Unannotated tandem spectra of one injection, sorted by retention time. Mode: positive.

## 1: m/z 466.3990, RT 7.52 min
71.089;171 85.105;306 89.063;999 90.065;54 97.105;51 99.121;40 111.121;44 133.091;881 147.123;39 149.136;37 177.119;297 183.217;46 195.132;67 239.158;50 251.087;46 252.176;91 274.191;68 283.187;152 296.206;61 399.329;95 463.323;80 464.323;89

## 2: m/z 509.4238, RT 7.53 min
71.089;84 85.104;195 87.049;65 89.063;955 90.066;72 117.096;59 127.151;55 133.091;999 134.094;63 177.119;309 183.217;101 239.159;70 274.190;199 296.203;206 296.706;83 318.220;115 318.720;61 327.214;91 340.229;56 443.351;45 460.319;83 507.341;150

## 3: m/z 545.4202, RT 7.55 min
487.380;9 503.343;11 543.407;23 545.422;999

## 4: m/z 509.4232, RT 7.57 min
71.090;128 85.104;179 87.048;47 89.063;997 113.137;74 117.094;49 133.091;999 134.094;106 149.065;78 177.118;367 183.085;49 183.217;118 239.157;67 252.181;54 274.188;228 296.202;206 296.705;71 318.218;110 327.213;158 460.318;59 461.318;48 507.326;160

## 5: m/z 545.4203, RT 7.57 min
318.216;5 487.375;9 503.343;11 543.406;26 545.421;999

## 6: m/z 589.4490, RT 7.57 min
409.360;9 531.405;7 547.372;11 587.435;25 589.449;999

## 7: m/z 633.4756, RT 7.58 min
591.398;14 631.459;28 633.477;999

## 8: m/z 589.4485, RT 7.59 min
409.361;13 547.371;10 587.433;25 589.449;999

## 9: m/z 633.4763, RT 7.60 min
591.402;15 631.458;31 633.477;999

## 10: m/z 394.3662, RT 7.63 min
71.087;92 85.104;203 89.063;999 107.074;85 133.091;738 151.102;252 161.073;75 177.118;215 195.130;890 230.162;157 245.070;78 251.093;95 263.087;94 301.113;79 337.216;101 377.337;86 391.277;101 391.768;142

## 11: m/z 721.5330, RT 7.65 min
719.512;14 721.532;999

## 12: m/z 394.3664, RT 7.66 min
71.090;142 85.106;126 89.062;974 133.090;999 134.093;95 151.100;278 175.025;149 177.118;246 195.129;788 217.147;86 251.092;95 377.334;122 391.272;133 391.767;238

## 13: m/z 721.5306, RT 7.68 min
719.507;19 721.532;999

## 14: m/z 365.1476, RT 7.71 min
142.942;56 159.003;64 177.013;68 217.078;53 243.104;59 245.079;64 365.148;999

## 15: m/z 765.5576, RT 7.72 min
763.524;8 765.559;999

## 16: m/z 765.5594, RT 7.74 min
762.514;5 763.522;11 765.559;999

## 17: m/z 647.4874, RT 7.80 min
270.328;5 337.116;168 338.120;16 605.411;7 644.453;20 645.429;56 645.471;79 645.917;12 647.488;999

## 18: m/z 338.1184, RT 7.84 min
98.978;910 116.990;465 133.104;160 135.003;210 147.116;137 159.004;419 159.122;224 173.138;151 177.012;484 338.118;999

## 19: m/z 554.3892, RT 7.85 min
117.095;6 133.089;8 327.211;7 551.378;30 551.884;16 552.380;19 554.390;999

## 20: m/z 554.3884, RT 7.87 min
89.061;5 117.094;6 133.089;11 551.384;19 551.876;12 552.382;9 554.389;999

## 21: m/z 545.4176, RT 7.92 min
447.305;8 543.343;6 543.401;12 545.419;999

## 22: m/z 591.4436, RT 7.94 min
81.073;10 393.364;11 411.374;714 412.377;240 413.381;33 429.384;26 589.445;999 591.451;64

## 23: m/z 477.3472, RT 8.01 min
107.089;12 147.120;16 153.095;13 251.054;419 252.058;45 307.118;406 308.120;91 325.123;12 363.182;391 364.185;129 365.189;23 419.244;33 423.211;25 474.326;25 474.385;16 475.318;75 475.820;12 477.346;999

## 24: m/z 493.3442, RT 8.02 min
89.061;13 121.104;12 133.088;28 177.119;15 211.098;15 283.184;19 363.185;36 383.142;16 385.159;14 419.246;13 429.351;19 439.206;70 441.227;33 449.315;163 449.352;67 450.320;88 451.324;18 467.328;12 477.346;13 490.336;27 491.346;272 493.343;999

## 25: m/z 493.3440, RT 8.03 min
89.063;13 133.089;28 251.047;18 283.186;16 307.121;14 363.182;15 383.135;23 385.163;15 411.338;13 413.346;12 419.244;14 429.347;22 439.207;74 440.208;12 441.221;100 449.314;199 450.319;99 451.320;11 467.324;32 468.337;14 491.346;168 493.343;999

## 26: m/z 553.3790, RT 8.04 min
133.088;15 355.226;13 503.343;11 515.353;13 549.390;51 550.395;980 550.871;18 551.398;320 551.856;14 553.380;999

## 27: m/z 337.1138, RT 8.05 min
95.090;35 98.978;89 159.000;55 159.121;42 175.155;36 177.011;74 335.194;126 337.115;999

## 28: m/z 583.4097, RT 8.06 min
85.105;11 89.063;30 117.093;9 133.090;55 175.123;5 177.117;31 197.231;6 221.143;8 285.286;9 329.314;5 371.238;9 395.214;8 553.382;8 557.339;6 559.337;5 567.461;17 580.403;15 580.897;9 581.321;13 581.402;25 581.868;6 583.410;999

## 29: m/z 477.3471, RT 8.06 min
89.063;17 147.119;13 251.052;248 252.054;19 307.118;288 308.121;67 363.181;251 364.185;56 419.245;28 443.362;18 474.345;23 475.324;51 475.348;56 477.347;999

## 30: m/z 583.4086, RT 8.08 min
89.063;15 117.093;7 133.089;32 177.118;16 371.238;6 567.463;5 580.394;12 580.900;7 581.309;11 581.403;17 583.409;999

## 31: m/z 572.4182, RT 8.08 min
117.095;607 157.126;124 175.139;210 261.112;169 261.138;185 313.210;144 331.227;176 337.108;182 365.149;104 371.249;144 389.260;476 393.367;127 447.309;284 487.330;141 505.354;286 521.291;118 545.383;136 563.394;221 569.324;177 569.395;999 569.870;217 570.419;580

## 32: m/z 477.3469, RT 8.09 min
133.107;34 139.077;31 145.103;32 147.119;30 175.020;37 187.157;31 251.054;730 252.055;97 269.062;38 307.118;999 308.120;178 333.212;33 363.181;749 364.185;175 397.365;45 413.350;32 419.253;40 443.363;98 444.364;49 474.354;71 475.348;271 477.346;808

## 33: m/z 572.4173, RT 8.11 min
111.084;164 115.080;99 117.094;414 175.138;455 233.084;112 255.166;124 261.116;235 313.207;218 331.221;181 337.113;146 371.254;126 389.261;507 390.262;144 447.305;506 448.311;125 503.324;185 505.349;313 545.384;108 563.391;376 569.410;999 569.879;243 570.416;581

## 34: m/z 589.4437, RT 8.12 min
109.103;18 317.181;88 318.182;19 411.375;34 519.276;64 520.284;15 586.394;46 586.443;71 587.300;21 587.413;205 587.908;27 589.443;999

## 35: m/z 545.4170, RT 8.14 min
145.104;11 337.113;29 475.255;10 501.371;10 502.333;11 542.397;21 543.278;11 543.400;70 545.416;999

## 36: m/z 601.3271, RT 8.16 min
177.033;31 179.072;120 213.033;13 215.050;13 259.041;161 315.104;382 316.108;55 427.197;16 443.193;31 445.207;20 471.188;94 472.192;23 489.198;15 499.256;106 500.261;29 501.271;49 527.252;144 528.257;45 545.263;147 546.267;47 599.428;34 601.327;999

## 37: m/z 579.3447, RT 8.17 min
152.999;83 162.983;64 180.994;441 199.004;100 216.995;97 219.011;98 235.006;362 236.009;53 237.060;75 244.990;171 263.001;999 264.005;100 281.012;47 291.071;37 293.122;31 319.067;138 337.077;34 375.131;66 393.142;52 449.205;72 576.420;43 577.404;39

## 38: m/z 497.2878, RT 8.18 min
89.063;57 90.980;64 109.102;55 183.073;45 183.181;51 269.148;45 277.224;90 295.231;67 385.157;48 441.220;295 442.225;53 481.343;69 494.352;90 495.370;295 497.287;999

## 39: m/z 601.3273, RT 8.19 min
177.034;36 179.073;138 215.049;15 241.030;17 259.041;171 260.045;16 315.105;424 316.108;55 427.197;19 443.192;43 445.205;21 471.188;94 472.191;26 499.257;122 500.259;33 501.271;50 527.252;167 528.256;46 545.263;170 546.266;48 599.426;20 601.328;999

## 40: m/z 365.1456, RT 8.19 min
90.979;99 243.107;87 365.144;999

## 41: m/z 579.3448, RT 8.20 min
152.999;55 162.983;79 180.994;436 181.997;31 199.005;88 216.994;71 219.010;74 235.006;337 236.008;31 237.058;90 244.991;170 263.002;999 264.005;98 275.076;32 281.013;30 291.070;31 319.065;157 337.078;28 375.130;32 393.141;51 449.205;77 577.426;30

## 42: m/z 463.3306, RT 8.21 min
199.033;20 460.324;18 461.332;196 463.331;999

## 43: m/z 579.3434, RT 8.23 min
145.010;31 152.998;73 162.983;80 180.994;490 199.005;94 216.995;91 219.011;105 235.006;342 236.009;31 237.058;85 244.991;215 263.001;999 264.005;91 281.013;31 291.071;41 293.122;34 319.065;148 375.131;49 393.143;45 449.208;70 576.402;34 577.422;35

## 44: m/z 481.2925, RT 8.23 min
121.107;38 175.119;37 367.144;45 423.210;156 424.221;44 425.227;51 443.332;43 478.351;70 479.276;347 479.349;271 481.291;999

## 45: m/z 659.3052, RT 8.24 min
317.176;12 505.160;17 521.341;11 601.324;42 602.333;20 655.459;28 656.086;14 656.459;80 656.749;12 657.471;999 659.305;979

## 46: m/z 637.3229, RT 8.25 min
147.119;86 215.131;29 239.054;31 261.000;22 295.115;34 325.207;24 337.031;246 338.033;21 393.095;326 394.104;62 469.131;50 525.192;255 526.197;57 567.291;41 581.257;999 582.263;267 583.257;61 584.268;19 633.460;23 634.455;144 635.434;167 637.324;323

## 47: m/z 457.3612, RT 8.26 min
95.090;39 199.030;43 455.270;50 455.349;222 457.361;999

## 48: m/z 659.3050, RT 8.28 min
305.179;10 317.181;10 349.196;12 485.299;10 655.472;10 655.511;11 656.467;47 656.887;16 657.268;11 657.472;676 659.304;999

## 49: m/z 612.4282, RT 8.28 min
117.094;8 147.123;6 179.070;9 259.043;10 269.141;9 275.039;5 315.103;15 317.184;21 331.106;6 333.117;6 389.258;5 431.120;8 543.246;6 561.259;15 609.345;15 609.423;51 609.872;13 609.924;25 610.357;9 610.436;29 610.918;9 612.431;999

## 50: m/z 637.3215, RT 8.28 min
91.058;24 147.123;51 239.052;42 295.114;51 337.031;272 355.042;34 393.098;479 394.101;78 469.132;80 470.132;30 472.770;26 525.192;374 526.195;81 527.206;34 567.289;47 581.258;999 582.260;413 583.269;51 634.453;145 635.312;27 635.428;188 637.321;415

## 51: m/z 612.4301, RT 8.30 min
117.095;5 179.071;7 259.038;8 269.142;12 315.104;16 317.182;13 331.102;5 389.175;8 487.186;6 543.249;5 561.254;10 609.363;13 609.425;39 609.924;19 610.372;8 610.427;14 610.904;5 612.431;999

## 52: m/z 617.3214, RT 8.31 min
179.072;87 259.039;106 269.143;270 275.038;73 315.106;291 317.179;87 331.099;65 389.179;111 393.979;62 415.981;52 455.998;54 476.005;64 478.000;134 540.020;294 543.246;58 558.031;103 561.255;111 613.439;82 613.936;251 614.445;302 615.451;232 617.322;999

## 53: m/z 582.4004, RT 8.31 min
133.089;14 143.039;17 261.138;37 262.999;47 283.268;28 330.908;15 337.109;15 509.327;16 519.271;24 532.351;39 532.857;31 533.359;14 535.309;60 536.319;21 579.341;32 579.406;96 580.406;55 582.399;999

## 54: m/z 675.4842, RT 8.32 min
144.077;13 243.104;13 337.114;136 338.121;16 349.193;29 365.144;233 366.144;17 671.495;18 671.959;24 672.373;14 672.462;149 672.955;73 673.498;308 673.954;18 675.482;999

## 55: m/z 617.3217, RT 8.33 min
167.072;55 179.073;97 259.041;150 269.142;254 275.036;112 315.105;289 317.182;75 331.100;75 389.179;135 393.981;55 455.996;63 476.003;67 478.003;93 540.020;285 543.248;68 558.031;122 561.259;123 613.434;60 613.934;295 614.445;210 615.454;150 617.323;999

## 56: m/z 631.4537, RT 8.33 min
175.135;16 269.141;15 305.165;20 321.244;15 333.174;15 335.222;16 337.111;10 505.315;11 563.387;11 589.364;15 627.926;18 628.369;10 628.433;38 628.930;18 629.356;19 629.469;264 629.934;10 631.454;999

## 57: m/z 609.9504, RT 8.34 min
89.062;137 117.093;395 157.126;127 175.135;216 180.992;134 209.060;206 313.201;165 317.181;158 331.219;129 389.270;207 417.249;387 447.304;276 505.304;126 505.344;158 563.387;152 607.435;999 608.434;712

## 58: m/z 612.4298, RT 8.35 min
117.094;5 259.039;5 269.142;7 315.103;8 609.352;13 609.425;17 609.929;7 610.351;8 610.416;6 612.430;999

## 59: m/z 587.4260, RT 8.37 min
99.086;12 143.037;8 209.067;11 227.097;10 261.132;15 265.124;8 379.218;12 397.230;16 411.372;50 519.276;11 520.271;8 521.329;8 535.316;13 536.305;9 558.025;9 583.917;13 584.442;32 584.907;8 585.450;201 587.427;999

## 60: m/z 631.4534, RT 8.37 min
117.093;11 175.137;7 288.929;6 305.162;6 335.230;8 533.397;6 554.883;5 567.368;5 589.366;5 590.375;5 627.936;13 628.433;58 628.929;32 629.347;12 629.425;87 629.473;169 629.924;7 631.455;999

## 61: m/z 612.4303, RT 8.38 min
117.095;5 175.138;5 269.146;6 315.105;10 389.259;6 447.302;6 609.358;9 609.423;16 609.924;9 610.357;6 610.429;10 612.430;999

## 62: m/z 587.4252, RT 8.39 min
117.097;6 261.139;12 317.186;6 411.371;25 505.307;9 519.270;5 535.308;13 541.297;19 542.305;8 545.373;6 558.034;9 584.409;58 584.902;23 585.448;117 585.875;8 587.427;999

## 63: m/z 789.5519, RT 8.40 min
133.089;6 184.077;7 309.289;7 310.287;12 337.111;9 365.139;8 445.240;8 475.329;8 785.539;9 786.019;6 786.541;19 787.474;19 787.524;25 787.565;23 787.964;10 789.555;999

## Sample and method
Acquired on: impact
Study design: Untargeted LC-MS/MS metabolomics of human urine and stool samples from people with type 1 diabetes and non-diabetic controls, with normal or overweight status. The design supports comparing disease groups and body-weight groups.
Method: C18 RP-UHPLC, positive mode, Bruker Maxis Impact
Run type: blank
Study: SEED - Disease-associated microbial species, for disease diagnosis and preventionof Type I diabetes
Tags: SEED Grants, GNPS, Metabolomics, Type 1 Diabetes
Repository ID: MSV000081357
